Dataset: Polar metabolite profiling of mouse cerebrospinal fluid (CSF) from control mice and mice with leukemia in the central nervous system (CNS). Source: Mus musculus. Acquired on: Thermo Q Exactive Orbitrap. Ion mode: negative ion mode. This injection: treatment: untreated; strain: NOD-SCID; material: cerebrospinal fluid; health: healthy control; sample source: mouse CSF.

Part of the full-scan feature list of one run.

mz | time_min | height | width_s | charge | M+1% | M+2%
162.967 | 17.19 | 1.3e6 | 35 | - | - | -
760.757 | 17.19 | 1.3e6 | 22 | - | - | -
246.942 | 17.19 | 1.1e6 | 13 | - | - | -
294.890 | 17.19 | 6.9e5 | 35 | - | - | -
123.971 | 17.19 | 6.9e5 | 40 | - | - | -
124.972 | 17.19 | 6.1e5 | 16 | - | - | -
185.976 | 17.19 | 5.6e5 | 21 | - | - | -
984.177 | 17.19 | 5.2e5 | 6 | - | - | -
564.792 | 17.19 | 4.6e5 | 19 | - | - | -
164.964 | 17.22 | 2.0e6 | 48 | - | - | -
150.963 | 17.22 | 1.3e6 | 52 | - | - | -
873.383 | 17.22 | 1.1e6 | 19 | - | - | -
400.896 | 17.22 | 9.0e5 | 34 | - | - | -
156.955 | 17.22 | 7.8e5 | 32 | - | - | -
168.962 | 17.22 | 5.8e5 | 48 | - | - | -
655.291 | 17.22 | 5.1e5 | 19 | 2 | 57 | -
402.372 | 17.22 | 5.0e5 | 4 | - | - | -
270.942 | 17.22 | 4.9e5 | 25 | - | - | -
294.921 | 17.23 | 9.1e5 | 40 | - | - | -
190.955 | 17.24 | 4.0e6 | 44 | - | - | -
897.708 | 17.24 | 3.9e6 | 24 | - | - | -
654.790 | 17.24 | 2.2e6 | 26 | 1 | 13 | -
719.266 | 17.24 | 1.4e6 | 24 | 2 | 118 | -
270.929 | 17.24 | 1.4e6 | 30 | - | - | -
400.841 | 17.24 | 1.2e6 | 34 | - | - | -
772.250 | 17.24 | 1.2e6 | 22 | 2 | 86 | -
866.723 | 17.24 | 1.1e6 | 29 | - | - | -
378.887 | 17.24 | 1.1e6 | 30 | - | - | -
134.973 | 17.24 | 1.1e6 | 46 | - | - | -
334.876 | 17.24 | 1.1e6 | 39 | - | - | -
878.214 | 17.24 | 9.9e5 | 24 | - | - | -
860.051 | 17.24 | 9.6e5 | 24 | - | - | -
895.372 | 17.24 | 9.6e5 | 21 | - | - | -
767.418 | 17.24 | 9.4e5 | 21 | - | - | -
749.766 | 17.24 | 9.3e5 | 13 | - | - | -
220.919 | 17.24 | 8.6e5 | 33 | - | - | -
601.806 | 17.24 | 8.3e5 | 19 | - | - | -
183.984 | 17.24 | 7.9e5 | 24 | - | - | -
931.193 | 17.24 | 7.7e5 | 13 | - | - | -
574.821 | 17.24 | 7.2e5 | 27 | - | - | -
74.962 | 17.24 | 6.7e5 | 19 | - | - | -
354.860 | 17.24 | 6.5e5 | 21 | - | - | -
873.717 | 17.24 | 6.0e5 | 10 | - | - | -
919.701 | 17.24 | 5.7e5 | 13 | - | - | -
417.895 | 17.24 | 4.8e5 | 14 | - | - | -
652.792 | 17.26 | 5.3e6 | 32 | - | - | -
394.966 | 17.26 | 5.1e6 | 3 | 1 | 13 | 9
362.892 | 17.26 | 2.7e6 | 38 | - | - | -
402.884 | 17.26 | 2.3e6 | 38 | - | - | -
257.982 | 17.26 | 1.6e6 | 6 | - | - | -
686.281 | 17.26 | 1.5e6 | 20 | 1 | 13 | -
416.947 | 17.26 | 1.4e6 | 4 | - | - | -
311.930 | 17.26 | 1.3e6 | 19 | - | - | -
692.786 | 17.26 | 1.2e6 | 31 | - | - | -
456.940 | 17.26 | 1.1e6 | 5 | - | - | -
335.398 | 17.26 | 5.7e5 | 14 | - | - | -
259.985 | 17.26 | 4.9e5 | 5 | - | - | -
314.900 | 17.27 | 5.2e6 | 34 | - | - | -
484.851 | 17.27 | 4.9e6 | 34 | - | - | -
844.727 | 17.27 | 4.9e6 | 25 | - | - | -
480.853 | 17.27 | 4.8e6 | 33 | 1 | 5 | 4
908.712 | 17.27 | 4.3e6 | 29 | 1 | 16 | -
453.851 | 17.27 | 3.8e6 | 29 | - | - | -
758.758 | 17.27 | 3.4e6 | 30 | - | - | -
124.002 | 17.27 | 3.2e6 | 48 | - | - | -
526.828 | 17.27 | 2.9e6 | 24 | 1 | 9 | -
402.873 | 17.27 | 2.7e6 | 38 | - | - | -
864.723 | 17.27 | 2.7e6 | 30 | - | - | -
950.692 | 17.27 | 2.1e6 | 17 | - | - | -
560.318 | 17.27 | 1.7e6 | 24 | 2 | 73 | -
271.938 | 17.27 | 1.6e6 | 19 | - | - | -
983.677 | 17.27 | 1.5e6 | 21 | - | - | -
707.773 | 17.27 | 1.3e6 | 14 | - | - | -
295.405 | 17.27 | 1.2e6 | 28 | - | - | -
792.245 | 17.27 | 1.2e6 | 16 | - | - | -
91.639 | 17.27 | 9.3e5 | 29 | - | - | -
458.827 | 17.27 | 8.8e5 | 30 | - | - | -
389.877 | 17.27 | 8.0e5 | 7 | - | - | -
161.976 | 17.27 | 8.0e5 | 27 | - | - | -
343.897 | 17.27 | 6.9e5 | 21 | - | - | -
580.313 | 17.27 | 6.8e5 | 19 | - | - | -
91.638 | 17.27 | 6.5e5 | 27 | - | - | -
586.819 | 17.27 | 5.7e5 | 21 | - | - | -
454.352 | 17.27 | 5.4e5 | 17 | - | - | -
315.402 | 17.27 | 5.3e5 | 14 | - | - | -
118.952 | 17.27 | 5.2e5 | 22 | - | - | -
527.330 | 17.27 | 4.4e5 | 11 | 2 | 60 | -
666.784 | 17.29 | 1.1e6 | 27 | - | - | -
96.988 | 17.30 | 4.3e6 | 16 | - | - | -
802.746 | 17.30 | 2.2e6 | 22 | - | - | -
129.019 | 17.30 | 2.0e6 | 22 | - | - | -
613.301 | 17.30 | 1.7e6 | 23 | - | - | -
739.262 | 17.30 | 1.3e6 | 29 | 2 | 59 | -
683.444 | 17.30 | 1.2e6 | 21 | - | - | -
754.087 | 17.30 | 1.2e6 | 13 | - | - | -
696.779 | 17.30 | 1.1e6 | 12 | - | - | -
590.815 | 17.30 | 1.0e6 | 25 | - | - | -
898.210 | 17.30 | 9.1e5 | 24 | - | - | -
162.966 | 17.30 | 9.1e5 | 25 | - | - | -
643.798 | 17.30 | 7.6e5 | 3 | - | - | -
